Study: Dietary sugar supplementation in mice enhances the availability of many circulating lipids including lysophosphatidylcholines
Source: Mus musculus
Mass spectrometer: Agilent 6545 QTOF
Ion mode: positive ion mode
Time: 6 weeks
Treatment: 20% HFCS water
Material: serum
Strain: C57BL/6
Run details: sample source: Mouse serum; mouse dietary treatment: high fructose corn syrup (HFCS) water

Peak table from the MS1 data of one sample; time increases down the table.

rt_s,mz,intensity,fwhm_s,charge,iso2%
383,281.3,3.3e2,5,-,-
384,430.4,8.3e2,7,-,-
384,511.2,5.2e2,6,-,-
384,615.5,4.4e2,14,-,-
385,748.8,9.7e2,7,-,-
385,804.5,5.4e2,343,-,-
385,636.4,4.1e2,12,-,-
385,634.5,3.4e2,4,-,-
385,578.3,3.4e2,6,-,-
386,570.5,1.2e3,8,-,-
386,614.5,1.2e3,14,-,-
386,820.5,3.7e2,3,-,-
388,610.8,3.4e2,14,-,-
389,440.4,8.8e2,5,-,-
389,454.4,6.0e2,12,-,-
389,864.5,3.6e2,41,-,-
390,374.3,1.3e3,9,1,-
390,237.0,4.1e2,10,-,-
390,748.8,8.3e2,4,-,-
390,572.4,3.7e2,13,-,-
391,570.5,1.6e3,7,-,-
391,453.4,1.4e3,11,-,-
391,396.4,4.5e2,7,-,-
391,892.5,3.7e2,19,-,-
391,1012.7,3.1e2,13,-,-
391,335.3,9.0e2,12,-,-
391,1342.7,3.3e2,12,-,-
392,486.3,9.2e2,7,1,-
392,571.5,5.4e2,16,-,-
392,990.7,4.8e2,78,-,-
392,528.9,4.5e2,33,-,-
393,283.3,1.5e3,40,-,-
393,588.8,3.9e2,8,-,-
393,382.4,3.5e2,5,-,-
394,500.4,6.1e2,7,-,-
394,264.9,3.4e2,5,-,-
395,1298.7,4.1e2,15,-,-
396,526.4,1.5e3,7,-,-
396,748.8,8.5e2,7,-,-
396,1166.7,4.1e2,94,-,-
398,527.4,5.4e2,15,-,-
398,588.8,3.5e2,10,-,-
399,214.9,3.9e2,6,-,-
399,283.3,1.4e3,2,-,-
399,672.4,3.2e2,3,-,-
399,440.4,3.1e2,12,-,-
400,610.8,4.0e2,7,-,-
401,776.5,3.3e2,5,-,-
403,184.1,8.4e2,8,-,-
403,293.3,9.0e2,8,-,-
404,572.4,3.7e2,6,-,-
406,482.4,1.9e3,14,-,-
406,264.9,4.4e2,4,-,-
406,616.5,3.7e2,23,-,-
406,283.3,1.4e3,21,-,-
406,814.8,5.2e2,125,-,-
406,257.3,3.9e2,3,-,-
407,281.3,3.6e2,9,-,-
408,321.2,7.7e2,7,-,-
408,483.4,5.2e2,16,-,-
408,263.2,4.0e2,6,-,-
408,434.8,3.6e2,9,-,-
409,412.2,4.7e2,8,-,-
409,908.6,4.2e2,26,-,-
409,462.8,4.6e2,88,-,-
409,390.9,3.3e2,3,-,-
410,498.3,1.2e3,8,-,-
410,369.1,3.1e2,5,-,-
410,214.9,3.2e2,7,-,-
411,572.4,3.3e2,4,-,-
411,411.2,1.8e3,9,-,-
411,512.3,6.5e2,9,-,-
412,1298.7,3.4e2,8,-,-
412,443.3,3.3e2,10,-,-
412,499.3,5.0e2,9,-,-
413,434.8,3.6e2,4,-,-
414,678.5,3.3e2,5,-,-
414,748.8,9.1e2,19,-,-
414,792.8,7.4e2,42,-,-
414,390.9,3.2e2,3,-,-
415,438.4,1.4e3,15,-,-
416,315.2,6.2e2,4,-,-
416,610.8,3.4e2,12,-,-
416,257.3,3.9e2,12,-,-
419,239.1,4.9e2,15,-,-
421,195.1,3.5e2,11,-,-
422,307.3,4.0e2,10,-,-
422,650.4,1.3e3,14,1,-
422,214.9,3.5e2,10,-,-
422,341.3,3.4e2,4,-,-
423,411.2,8.4e2,7,-,-
423,498.3,7.9e2,5,-,-
423,1100.8,3.8e2,7,-,-
423,264.9,3.6e2,22,-,-
423,407.4,4.6e2,9,-,-
423,550.4,4.4e2,6,-,-
423,672.4,4.2e2,23,-,-
424,482.3,9.1e2,6,-,-
424,394.4,6.3e2,15,-,-
424,820.5,3.7e2,25,-,-
424,512.3,3.6e2,5,-,-
425,990.7,5.6e2,26,-,-
426,434.8,3.6e2,9,-,-
427,540.4,3.2e2,6,-,-
427,281.3,3.6e2,9,-,-
428,572.4,3.3e2,14,-,-
429,616.5,3.8e2,9,-,-
431,283.3,1.6e3,31,-,-
431,439.4,3.6e2,5,-,-
432,660.5,3.3e2,3,-,-
432,546.4,1.4e3,7,1,-
432,184.1,5.5e2,10,-,-
433,722.3,7.2e2,8,-,-
433,352.3,5.7e2,9,-,-
433,440.4,3.3e2,4,-,-
434,292.3,4.9e2,7,-,-
435,372.4,6.7e2,13,-,-
435,716.6,4.2e2,6,-,-
435,528.4,3.8e2,8,-,-
435,608.4,4.4e2,15,-,-
435,484.4,3.6e2,9,-,-
437,257.3,4.3e2,11,-,-
437,1012.7,3.3e2,7,-,-
438,672.5,5.0e2,11,-,-
438,528.9,3.3e2,5,-,-
438,390.3,6.8e2,10,-,-
438,864.5,3.5e2,28,-,-
438,610.8,3.1e2,4,-,-
439,420.3,7.5e2,5,-,-
440,171.1,5.5e2,5,-,-
441,792.8,6.2e2,33,-,-
441,528.4,3.1e2,3,-,-
441,390.9,3.5e2,5,-,-
443,908.6,3.9e2,18,-,-
444,727.4,7.7e2,2,-,-
445,676.3,1.1e3,7,1,-
445,697.3,7.1e2,8,1,-
445,352.3,4.7e2,6,-,-
445,676.5,4.2e2,9,-,-
445,484.4,3.5e2,15,-,-
445,1360.7,8.5e2,4,1,-
445,835.3,5.7e2,7,-,-
445,874.5,5.1e2,8,-,-
445,672.5,4.0e2,7,-,-
446,813.3,4.5e2,6,-,-
446,861.5,3.4e2,5,-,-
446,710.4,1.6e3,6,1,-
446,1290.6,6.7e2,4,1,-
446,581.2,4.7e2,6,-,-
446,412.9,4.3e2,8,-,-
446,888.5,4.3e2,5,-,-
446,892.5,4.3e2,74,-,-
447,918.6,1.4e3,7,1,-
447,847.5,4.7e2,6,-,-
447,696.4,5.1e2,8,-,-
447,875.5,4.1e2,5,-,-
450,430.4,8.5e2,7,-,-
452,572.4,3.2e2,12,-,-
452,504.3,8.3e2,7,-,-
452,341.3,4.6e2,7,-,-
452,420.3,4.6e2,7,-,-
452,680.3,3.9e2,7,-,-
452,702.3,3.6e2,6,-,-
452,434.8,3.2e2,6,-,-
454,622.4,9.5e2,9,-,-
454,584.5,8.8e2,17,-,-
454,171.1,4.3e2,5,-,-
455,283.3,1.6e3,3,-,-
455,848.5,5.4e2,230,-,-
455,484.4,3.4e2,11,-,-
455,354.3,7.9e2,14,-,-
455,628.5,6.3e2,15,-,-
455,338.3,4.9e2,11,-,-
456,660.5,3.2e2,4,-,-
457,390.9,3.6e2,3,-,-
457,864.5,3.4e2,6,-,-
458,283.3,1.9e3,11,-,-
458,528.4,3.7e2,5,-,-
458,430.4,1.6e3,7,1,-
459,820.5,3.2e2,8,-,-
461,748.8,9.1e2,26,-,-
461,441.4,5.0e2,14,-,-
461,660.8,3.6e2,13,-,-
462,540.4,8.8e2,16,-,-
462,376.3,3.2e2,4,-,-
465,1144.7,5.3e2,99,-,-
468,610.8,4.0e2,31,-,-
468,484.4,3.8e2,6,-,-
468,434.8,3.4e2,17,-,-
469,770.5,3.5e2,6,-,-
469,497.4,3.1e2,4,-,-
470,748.8,8.0e2,10,-,-
470,756.4,6.6e2,6,1,-
472,864.5,3.8e2,9,-,-
473,473.4,3.8e2,21,-,-
473,285.2,7.0e2,6,-,-
473,528.4,3.5e2,19,-,-
476,283.3,1.5e3,5,1,-
477,792.8,7.7e2,31,-,-
477,572.4,3.4e2,6,-,-
